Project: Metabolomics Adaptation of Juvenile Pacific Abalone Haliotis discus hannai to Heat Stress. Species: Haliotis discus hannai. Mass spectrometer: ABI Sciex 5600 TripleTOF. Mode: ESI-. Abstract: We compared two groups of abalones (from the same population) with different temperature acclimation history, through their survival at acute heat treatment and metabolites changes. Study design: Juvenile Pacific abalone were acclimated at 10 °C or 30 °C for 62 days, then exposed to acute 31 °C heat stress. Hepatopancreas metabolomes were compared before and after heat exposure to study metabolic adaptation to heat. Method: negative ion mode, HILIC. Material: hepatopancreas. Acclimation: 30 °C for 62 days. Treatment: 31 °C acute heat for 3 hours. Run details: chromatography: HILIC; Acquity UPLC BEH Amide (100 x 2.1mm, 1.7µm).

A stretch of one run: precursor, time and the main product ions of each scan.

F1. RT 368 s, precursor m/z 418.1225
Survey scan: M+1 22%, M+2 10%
{"moz": [59.0139, 61.9869, 71.0108, 78.9880, 80.9623, 97.0338, 100.0455, 101.0262, 102.0543, 115.0020, 119.0349, 124.0074, 136.0090, 142.0484, 148.0154, 163.9952, 166.0261, 183.0838, 197.0976, 208.0250, 221.0655, 238.0341, 244.1085, 254.0867, 256.0415, 256.1629, 257.0341, 258.1551, 259.0206, 260.0779, 274.1001, 275.0339, 282.0700, 298.0783, 302.1024, 358.1194],
 "I": [14, 21, 7, 35, 7, 7, 7, 6, 6, 7, 14, 14, 100, 14, 14, 7, 7, 7, 14, 7, 14, 21, 7, 6, 7, 7, 6, 6, 6, 6, 6, 6, 6, 6, 6, 7]}

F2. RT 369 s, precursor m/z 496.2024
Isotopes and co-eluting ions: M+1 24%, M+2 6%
{"moz": [154.0616],
 "I": [100]}

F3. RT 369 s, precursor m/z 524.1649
{"moz": [154.0616, 182.0205],
 "I": [11, 100]}

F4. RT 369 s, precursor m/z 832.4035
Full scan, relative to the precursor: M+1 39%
{"moz": [127.0430, 182.0205, 334.1453, 364.1682, 378.1403, 384.0468, 435.1859, 453.2046, 454.0007, 492.2323, 524.2487, 532.2102, 656.3712, 664.3194, 666.7122, 667.1186, 678.3157, 678.7549, 681.1331, 681.6320, 683.0673, 683.2767, 685.1698, 686.3180, 691.0089, 701.9347, 703.3018, 712.0684, 717.9868, 721.1987, 722.1349, 728.2504, 733.1356, 733.4134, 814.2766, 829.7522],
 "I": [43, 100, 50, 100, 43, 43, 43, 50, 43, 50, 100, 50, 43, 50, 43, 43, 50, 43, 43, 43, 43, 43, 43, 43, 43, 43, 43, 43, 43, 43, 43, 50, 43, 43, 50, 50]}

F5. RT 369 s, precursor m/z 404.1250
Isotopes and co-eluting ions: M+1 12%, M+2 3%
{"moz": [61.9891],
 "I": [100]}

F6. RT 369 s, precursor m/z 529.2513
{"moz": [61.9880, 101.0304, 113.0258, 119.0303, 143.0332, 145.1012, 146.0439, 154.0511, 161.0482, 173.0928, 187.1064, 190.0629, 221.0613, 260.0756, 270.0598, 281.0796, 332.1010, 347.0029, 355.1788, 356.2124, 366.1635, 371.1200, 371.2337, 375.0341, 383.2182, 394.1311, 396.1340, 399.2784, 405.1490, 417.7423, 423.0729, 439.0377, 451.3187, 467.3320, 481.2878, 511.2727],
 "I": [13, 6, 6, 6, 6, 19, 6, 6, 6, 6, 100, 6, 13, 6, 6, 6, 6, 6, 6, 6, 6, 6, 6, 6, 6, 6, 6, 6, 6, 6, 6, 6, 6, 6, 6, 6]}

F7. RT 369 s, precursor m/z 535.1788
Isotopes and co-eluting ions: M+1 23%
{"moz": [113.0243, 193.0367],
 "I": [11, 100]}

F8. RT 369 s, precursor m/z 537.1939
{"moz": [193.0328, 195.0511],
 "I": [10, 100]}

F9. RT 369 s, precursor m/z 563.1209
{"moz": [61.9902, 87.0079, 96.9646, 124.0090, 144.0754, 170.0501, 173.0928, 175.0266, 180.0578, 188.0919, 193.0367, 194.0827, 195.0471, 199.1071, 203.1048, 212.0965, 221.0655, 227.1113, 229.1277, 256.0977, 281.0490, 289.1496, 315.1242, 341.1041, 359.1439, 377.1353, 383.0312, 399.1492, 421.0375, 447.0715, 483.1424, 501.0953, 515.2588, 519.2667, 545.0897, 545.2341],
 "I": [4, 22, 9, 4, 4, 4, 17, 4, 9, 9, 4, 9, 17, 4, 100, 9, 4, 4, 4, 4, 4, 4, 4, 4, 36, 4, 4, 4, 4, 13, 4, 4, 4, 13, 4, 9]}

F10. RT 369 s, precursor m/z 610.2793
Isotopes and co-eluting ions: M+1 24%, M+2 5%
{"moz": [87.0066, 130.0479, 204.0873, 377.1571, 447.1606, 592.2407],
 "I": [4, 6, 17, 100, 33, 9]}

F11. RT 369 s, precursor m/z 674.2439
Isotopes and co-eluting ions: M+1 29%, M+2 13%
{"moz": [130.0462, 200.0482, 204.0954, 332.0959, 377.1517, 447.1636, 460.1989, 592.2544, 610.2482],
 "I": [6, 6, 13, 99, 100, 56, 9, 6, 96]}

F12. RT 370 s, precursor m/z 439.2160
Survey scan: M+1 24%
{"moz": [59.0161, 74.0252, 101.0248, 109.0382, 110.0074, 113.0347, 114.0500, 120.9669, 122.9689, 125.0707, 142.0500, 153.0724, 170.0941, 171.0779, 184.1139, 186.1216, 210.0874, 211.1091, 216.0483, 217.0078, 227.1198, 228.1057, 234.0657, 235.0622, 263.1122, 284.1318, 285.1300, 292.1324, 320.0905, 338.1905, 342.1301, 364.1602, 379.0919, 395.1500, 421.1903, 437.1258],
 "I": [25, 75, 21, 21, 21, 25, 21, 21, 25, 25, 50, 25, 50, 100, 25, 50, 100, 25, 50, 25, 50, 25, 25, 25, 25, 21, 25, 25, 25, 50, 25, 50, 25, 25, 25, 25]}

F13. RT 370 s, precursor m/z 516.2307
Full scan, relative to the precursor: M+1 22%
{"moz": [61.9869, 63.9922, 71.0167, 101.0220, 113.0258, 131.0804, 161.0428, 173.0928, 174.0889, 179.0617, 221.0697],
 "I": [71, 8, 8, 8, 8, 64, 11, 8, 100, 11, 8]}

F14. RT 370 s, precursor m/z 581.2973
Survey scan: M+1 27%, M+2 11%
{"moz": [144.0754, 203.1028, 238.0688, 239.0694, 242.1102, 243.0426, 280.9806, 281.1338, 299.1394, 319.0505, 322.9682, 401.0522, 408.1586, 414.1711, 415.0811, 417.0073, 420.2161, 424.8988, 426.2091, 430.1464, 431.0125, 437.1963, 439.0701, 441.2046, 442.1940, 444.0755, 452.1999, 453.2404, 458.1783, 465.1745, 514.5955, 517.2448, 519.2603, 521.1290, 563.0777, 563.2511],
 "I": [33, 67, 100, 67, 33, 33, 33, 100, 67, 33, 33, 67, 29, 29, 29, 29, 29, 29, 29, 29, 33, 29, 29, 29, 29, 29, 33, 33, 67, 29, 29, 29, 33, 29, 67, 33]}

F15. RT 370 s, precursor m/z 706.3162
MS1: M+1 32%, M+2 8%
{"moz": [72.0114, 112.0374, 126.0549, 154.0459, 156.0302, 191.0989, 197.0561, 213.0902, 257.0836, 316.1429, 364.2031, 389.1668, 396.0249, 396.1256, 435.2122, 439.1584, 441.0186, 441.7449, 448.2014, 449.1390, 453.2135, 463.4182, 464.0749, 465.0290, 520.3849, 525.9554, 538.0649, 545.2078, 578.0790, 581.0798, 581.2695, 582.1542, 586.1110, 605.2110, 688.2557, 704.1031],
 "I": [20, 60, 20, 60, 40, 20, 60, 20, 40, 20, 20, 17, 17, 17, 17, 17, 17, 20, 40, 17, 17, 17, 17, 17, 17, 17, 17, 40, 17, 17, 80, 17, 17, 100, 40, 20]}

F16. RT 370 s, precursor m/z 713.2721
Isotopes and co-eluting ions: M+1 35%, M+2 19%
{"moz": [371.1173, 605.2249, 706.2788],
 "I": [100, 7, 41]}

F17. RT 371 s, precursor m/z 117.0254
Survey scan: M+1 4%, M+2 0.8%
{"moz": [55.0193, 73.0322, 99.9260],
 "I": [9, 100, 5]}

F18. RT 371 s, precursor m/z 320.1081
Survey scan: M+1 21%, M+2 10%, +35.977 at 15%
{"moz": [45.9930, 61.9868, 86.0236, 87.0104, 99.0597, 128.0348, 130.0878, 143.0432, 179.0465, 191.0521, 257.1443],
 "I": [5, 100, 5, 5, 5, 9, 5, 17, 5, 5, 5]}

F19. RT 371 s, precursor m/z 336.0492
{"moz": [61.9890, 64.9535, 66.0328, 78.9218, 81.0344, 82.0292, 83.0531, 85.0267, 87.0052, 89.0183, 93.0350, 94.0312, 97.0323, 110.0043, 111.0563, 113.0227, 116.0047, 123.0312, 124.0011, 125.0706, 131.0883, 143.0499, 153.0637, 164.0797, 168.0766, 170.1215, 171.0079, 173.0890, 174.0388, 181.0604, 182.0925, 183.9727, 205.1023, 211.0600, 217.1194, 273.1259],
 "I": [100, 29, 29, 29, 29, 67, 29, 29, 29, 29, 29, 29, 29, 29, 29, 29, 29, 29, 29, 29, 29, 33, 29, 29, 29, 29, 29, 29, 29, 29, 29, 29, 29, 29, 29, 33]}

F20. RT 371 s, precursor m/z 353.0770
{"moz": [58.0345, 59.0128, 61.9868, 72.9902, 80.9167, 83.0173, 85.0306, 87.0078, 89.0196, 96.9645, 99.0094, 101.0219, 110.0721, 122.9720, 125.0675, 126.9035, 128.0363, 141.0417, 143.0516, 153.0689, 154.0598, 160.9839, 163.0786, 176.0207, 177.0401, 184.9729, 185.1105, 193.0268, 200.0540, 201.0511, 202.0786, 207.0410, 210.0852, 236.1061, 247.0903, 309.1628],
 "I": [29, 100, 29, 33, 29, 29, 33, 29, 29, 33, 29, 29, 29, 29, 29, 29, 29, 29, 29, 29, 29, 29, 29, 29, 33, 29, 29, 29, 29, 29, 29, 29, 29, 29, 29, 33]}

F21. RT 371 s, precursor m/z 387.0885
{"moz": [59.0117, 61.9846, 72.9902, 89.0263, 113.0257, 119.0302, 130.0910, 145.0994, 149.0086, 198.9821, 242.1406, 242.9877, 244.9588, 247.8950, 248.0942, 256.0885, 257.1398, 258.1549, 260.0346, 271.1646, 272.0911, 279.0334, 280.9781, 282.0250, 283.9824, 286.1963, 288.1371, 291.2010, 297.1762, 298.1217, 299.0591, 300.0344, 307.1548, 309.1282, 327.1943, 369.1947],
 "I": [100, 100, 29, 33, 67, 67, 33, 29, 33, 33, 29, 29, 29, 29, 29, 29, 33, 29, 29, 29, 29, 29, 29, 33, 29, 29, 29, 29, 29, 29, 33, 33, 33, 29, 33, 67]}

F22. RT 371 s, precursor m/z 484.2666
{"moz": [70.0301, 83.0506, 128.0316, 129.0177, 138.0619, 141.0184, 142.0131, 145.0638, 146.0421, 149.0137, 155.0399, 180.0973, 200.0321, 271.0721, 274.0511, 274.9847, 279.8838, 295.0288, 299.7180, 303.0702, 304.0618, 307.0489, 318.9976, 325.2171, 334.0962, 338.1670, 346.0688, 349.0948, 350.1301, 352.1051, 356.2493, 364.0768, 368.2314, 369.1974, 387.1897, 466.2326],
 "I": [43, 50, 43, 43, 43, 50, 50, 43, 43, 43, 43, 50, 50, 43, 43, 50, 43, 43, 43, 43, 50, 43, 43, 100, 43, 50, 43, 43, 43, 43, 50, 43, 43, 43, 50, 50]}

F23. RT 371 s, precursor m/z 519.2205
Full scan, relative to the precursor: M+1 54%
{"moz": [45.0006, 61.9868, 87.0091, 97.0642, 98.0594, 117.0180, 120.0150, 126.0233, 135.9728, 139.0942, 146.0438, 158.0500, 175.0450, 176.0524, 177.0626, 183.0704, 184.0471, 193.0366, 202.0866, 209.0578, 227.0709, 322.1629, 356.9579, 362.9863, 381.0889, 394.0862, 400.2110, 401.1308, 415.2383, 423.0668, 424.1254, 426.1479, 456.2669, 483.3028, 484.3228, 501.2019],
 "I": [67, 100, 29, 29, 29, 29, 33, 29, 29, 33, 33, 29, 29, 33, 67, 33, 33, 29, 29, 67, 67, 29, 29, 29, 29, 29, 29, 29, 29, 29, 29, 29, 33, 33, 33, 67]}

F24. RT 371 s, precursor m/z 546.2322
{"moz": [61.9868, 83.0506, 101.0261, 109.0469, 113.0197, 132.0636, 142.0482, 154.0563, 157.0094, 161.0427, 176.0617, 179.0540, 186.0678, 190.0279, 195.0490, 196.0591, 203.0106, 204.0952, 226.0282, 233.0540, 242.0641, 244.0798, 257.0992, 289.0252, 331.1769, 347.8855, 360.1058, 362.0658, 373.1367, 387.9975, 389.1804, 408.1214, 483.3182, 485.1891, 485.9478, 502.1871],
 "I": [60, 13, 15, 13, 15, 13, 15, 13, 13, 13, 13, 30, 13, 13, 15, 13, 15, 30, 13, 13, 13, 13, 13, 15, 13, 13, 13, 13, 13, 13, 13, 13, 100, 15, 15, 15]}

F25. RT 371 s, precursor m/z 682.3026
{"moz": [61.9879, 87.0052, 126.0627, 230.1263, 254.0753, 257.1556, 271.1299, 331.1590, 333.1311, 340.1002, 373.1476, 417.1563, 458.0998, 475.1351, 477.1774, 479.2118, 483.3058, 485.0777, 487.1382, 522.8656, 536.1821, 537.7843, 539.9863, 546.1562, 562.1107, 564.1149, 567.2534, 572.0463, 581.1710, 582.4421, 584.3089, 592.1070, 604.1428, 622.0415, 622.1537, 664.1921],
 "I": [43, 50, 50, 43, 43, 43, 43, 100, 100, 50, 50, 50, 43, 43, 43, 43, 100, 43, 43, 43, 43, 43, 50, 50, 43, 43, 43, 43, 43, 43, 43, 43, 43, 50, 50, 50]}

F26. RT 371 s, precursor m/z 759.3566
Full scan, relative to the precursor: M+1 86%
{"moz": [61.9890, 87.0078, 125.0093, 142.0432, 155.0434, 157.0006, 169.0582, 193.0385, 196.0945, 197.0540, 215.0764, 225.0531, 231.0524, 256.0840, 271.1646, 274.1069, 280.9663, 291.0763, 321.0691, 322.7610, 331.1411, 502.2407, 507.0297, 508.0522, 521.0035, 528.9275, 548.0463, 552.9128, 574.2130, 599.2513, 609.2866, 636.2360, 682.2554, 682.3986, 715.2889, 759.3539],
 "I": [29, 29, 33, 33, 33, 29, 29, 29, 29, 33, 29, 29, 29, 29, 29, 67, 29, 29, 29, 29, 29, 29, 29, 29, 29, 29, 29, 29, 29, 29, 29, 29, 100, 33, 33, 67]}

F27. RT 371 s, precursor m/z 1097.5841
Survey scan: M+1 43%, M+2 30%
{"moz": [113.0377, 155.0329, 192.0460, 347.0681, 494.1013, 536.9894, 584.2104, 606.9508, 619.1673, 648.3127, 727.3438, 755.1542, 759.1719, 759.3035, 759.7451, 813.0773, 817.9011, 873.3026, 888.1118, 910.3195, 914.2032, 915.9121, 938.4798, 975.3727, 976.0092, 977.9902, 1004.6836, 1067.4427, 1085.5399, 1087.1101, 1094.0620],
 "I": [86, 86, 86, 86, 86, 86, 86, 86, 86, 86, 86, 86, 86, 100, 86, 86, 86, 86, 86, 86, 86, 86, 86, 86, 86, 86, 86, 86, 86, 86, 86]}

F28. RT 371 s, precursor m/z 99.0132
{"moz": [41.0031, 43.0178, 55.0204, 59.0150, 68.9932, 81.9541, 82.9558],
 "I": [33, 33, 33, 100, 33, 33, 67]}

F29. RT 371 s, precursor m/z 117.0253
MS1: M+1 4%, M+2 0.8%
{"moz": [73.0298],
 "I": [100]}

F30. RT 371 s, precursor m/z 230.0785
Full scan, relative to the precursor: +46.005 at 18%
{"moz": [54.0335, 55.0235, 56.0603, 59.0139, 69.0341, 70.0324, 71.0522, 72.0460, 73.0298, 74.0239, 81.0419, 82.0317, 83.0544, 84.0448, 87.0039, 98.0232, 100.0384, 101.0261, 102.0585, 103.0561, 112.0388, 113.0332, 114.0920, 116.0698, 125.0250, 127.0856, 128.0332, 138.0239, 140.0721, 144.1192, 146.0489, 168.0638, 186.1080],
 "I": [29, 29, 29, 29, 67, 29, 29, 29, 33, 29, 29, 67, 33, 67, 29, 100, 29, 67, 100, 33, 67, 29, 29, 29, 29, 33, 67, 29, 29, 29, 33, 29, 29]}

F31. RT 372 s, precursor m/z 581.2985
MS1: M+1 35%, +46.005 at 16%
{"moz": [96.9673, 124.0026, 136.0416, 144.0619, 145.0554, 161.0516, 165.0117, 174.0721, 198.1227, 220.9776, 223.0380, 238.0795, 239.0519, 281.1265, 289.0276, 303.0457, 310.9866, 385.1599, 388.1913, 389.1693, 401.0351, 409.0276, 435.1914, 436.9845, 439.0403, 453.2222, 460.0118, 464.2200, 471.2101, 483.3244, 490.1950, 501.2491, 508.1283, 508.2296, 518.1942, 521.0580],
 "I": [43, 50, 43, 50, 43, 43, 43, 50, 43, 43, 43, 100, 50, 100, 100, 50, 50, 43, 50, 50, 50, 43, 43, 43, 50, 43, 43, 43, 43, 43, 43, 43, 43, 50, 50, 43]}

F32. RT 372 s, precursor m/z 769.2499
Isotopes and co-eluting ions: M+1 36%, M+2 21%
{"moz": [179.0578, 193.0366, 194.9979, 238.0730, 247.0439, 281.1430, 289.0371, 290.0295, 301.0869, 311.0114, 312.1475, 315.1140, 317.0954, 339.0359, 346.1707, 383.0639, 526.6934, 528.9501, 537.3705, 563.1373, 581.2827, 586.7198, 588.9481, 590.8356, 592.1446, 605.2279, 606.2794, 611.0500, 627.2643, 629.6423, 636.4486, 647.2540, 649.0823, 649.1897, 706.2522, 709.0934],
 "I": [29, 33, 29, 29, 29, 29, 29, 29, 29, 29, 29, 29, 29, 29, 29, 29, 29, 29, 29, 29, 100, 29, 29, 29, 29, 29, 29, 29, 29, 29, 29, 29, 29, 29, 33, 33]}

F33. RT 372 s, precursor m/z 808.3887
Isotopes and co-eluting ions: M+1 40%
{"moz": [124.0089, 133.0181, 145.0486, 187.0217, 193.0307, 194.0415, 260.0800, 268.0266, 278.0835, 289.0395, 298.1339, 312.0258, 341.1117, 368.0184, 370.1999, 449.1238, 464.0716, 465.1651, 466.0536, 467.1282, 478.1572, 480.9700, 486.9552, 487.0699, 489.0817, 494.1981, 626.9194, 628.0212, 628.1409, 641.7207, 650.1819, 728.3940, 764.3071, 769.2258, 769.3388, 790.2864],
 "I": [43, 43, 43, 43, 100, 43, 50, 43, 50, 43, 50, 43, 43, 43, 43, 50, 43, 100, 43, 43, 43, 43, 43, 43, 43, 50, 43, 43, 43, 43, 43, 50, 50, 100, 100, 100]}

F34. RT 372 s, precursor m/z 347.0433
{"moz": [44.9977, 59.0128, 61.9912, 84.0074, 103.0061, 111.0829, 113.0257, 116.9298, 124.0057, 128.0633, 129.0560, 139.0312, 145.0452, 154.9978, 166.0694, 169.0490, 170.0408, 172.9632, 181.0471, 184.0547, 189.0817, 191.0190, 198.0060, 200.0460, 205.0298, 208.0349, 209.1248, 228.0354, 264.9204, 285.1843, 292.0960, 298.9156],
 "I": [86, 86, 86, 86, 86, 86, 86, 86, 86, 86, 86, 86, 86, 86, 86, 86, 86, 86, 86, 100, 86, 86, 86, 86, 86, 86, 100, 100, 86, 86, 86, 86]}

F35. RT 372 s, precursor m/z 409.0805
{"moz": [59.0160, 60.9961, 61.9979, 71.0131, 72.9926, 80.9660, 95.0108, 103.0076, 113.0272, 122.9719, 124.0198, 129.0193, 130.0493, 141.0651, 143.0784, 159.0320, 164.0221, 174.9781, 177.0419, 187.0755, 193.0365, 193.9886, 199.1010, 245.0907, 247.0460, 248.9337, 263.0002, 264.1479, 265.1469, 268.0081, 273.9951, 276.0436, 283.9918, 291.9784, 296.0797, 325.1790],
 "I": [50, 43, 50, 100, 43, 43, 43, 43, 50, 43, 43, 43, 43, 43, 43, 43, 43, 43, 43, 43, 50, 43, 43, 43, 43, 43, 43, 43, 43, 100, 43, 43, 43, 43, 43, 50]}

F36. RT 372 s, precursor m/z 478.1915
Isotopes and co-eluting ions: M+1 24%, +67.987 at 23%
{"moz": [68.9955, 72.9938, 78.9218, 80.0544, 81.0432, 84.0447, 94.0271, 100.0398, 112.0403, 119.0363, 122.9766, 124.0104, 135.9711, 142.0482, 154.0510, 156.0335, 158.0464, 197.0540, 213.0490, 257.0857, 268.1208, 272.0864, 274.1184, 275.0872, 278.1513, 279.0122, 289.0466, 295.1543, 303.1068, 304.0568, 316.1950, 377.0995, 399.1489, 415.1838, 434.0897, 460.1412],
 "I": [11, 11, 11, 11, 11, 11, 11, 40, 53, 13, 13, 40, 13, 13, 100, 26, 13, 13, 13, 11, 11, 11, 11, 26, 11, 11, 13, 11, 11, 11, 11, 13, 13, 13, 13, 13]}

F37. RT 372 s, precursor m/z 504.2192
{"moz": [41.9971, 61.9890, 81.0356, 96.9673, 99.0261, 102.0187, 103.0304, 112.0433, 114.0274, 116.9268, 119.0363, 140.0005, 154.0527, 161.0391, 162.0751, 164.0221, 179.0446, 214.0512, 221.0360, 283.9871, 285.1060, 289.0514, 295.1060, 311.0038, 316.0077, 322.1477, 324.0649, 340.0327, 388.0694, 395.2782, 406.1223, 407.1963, 417.1791, 432.1331, 440.2070, 441.2839],
 "I": [9, 11, 9, 9, 9, 9, 9, 9, 11, 9, 9, 11, 11, 11, 100, 11, 11, 11, 11, 9, 9, 11, 9, 9, 9, 9, 9, 9, 9, 9, 9, 9, 9, 9, 11, 11]}

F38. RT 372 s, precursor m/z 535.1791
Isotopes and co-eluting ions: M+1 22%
{"moz": [72.9938, 103.0004, 113.0242, 131.0320, 193.0326],
 "I": [5, 6, 9, 6, 100]}

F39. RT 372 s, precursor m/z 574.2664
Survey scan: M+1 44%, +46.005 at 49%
{"moz": [72.9950, 82.0546, 85.0293, 89.0262, 100.0342, 103.0033, 153.0375, 161.0445, 168.0784, 169.0618, 170.0829, 172.0717, 188.0686, 193.0385, 232.0574, 275.0406, 284.0937, 289.0370, 294.8574, 297.0211, 311.0187, 331.0081, 333.7340, 336.1594, 348.0872, 350.0301, 361.0156, 367.1372, 388.0472, 403.1936, 413.0789, 415.1952, 419.0584, 459.2042, 539.1995, 556.2055],
 "I": [33, 29, 29, 33, 29, 29, 29, 29, 29, 33, 29, 29, 33, 100, 33, 33, 33, 33, 29, 29, 29, 29, 29, 29, 29, 29, 33, 29, 29, 29, 29, 29, 29, 33, 33, 33]}

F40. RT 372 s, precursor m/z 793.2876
{"moz": [61.9901, 154.0580, 267.0680, 275.0336, 289.0418, 290.0653, 340.0405, 341.1635, 355.1361, 380.1840, 409.0360, 432.0163, 435.9245, 442.6725, 446.6849, 451.2527, 475.0492, 486.0809, 495.1888, 496.1650, 502.0201, 531.0756, 549.1948, 566.0189, 574.2296, 618.0242, 634.0258, 660.2609, 668.2363, 668.9994, 673.0912, 687.1937, 690.0259, 706.2371, 713.2981, 730.3331],
 "I": [43, 43, 43, 50, 43, 43, 43, 43, 43, 43, 43, 43, 43, 43, 43, 43, 43, 43, 43, 43, 43, 43, 43, 43, 100, 43, 43, 43, 43, 43, 43, 43, 43, 43, 50, 43]}
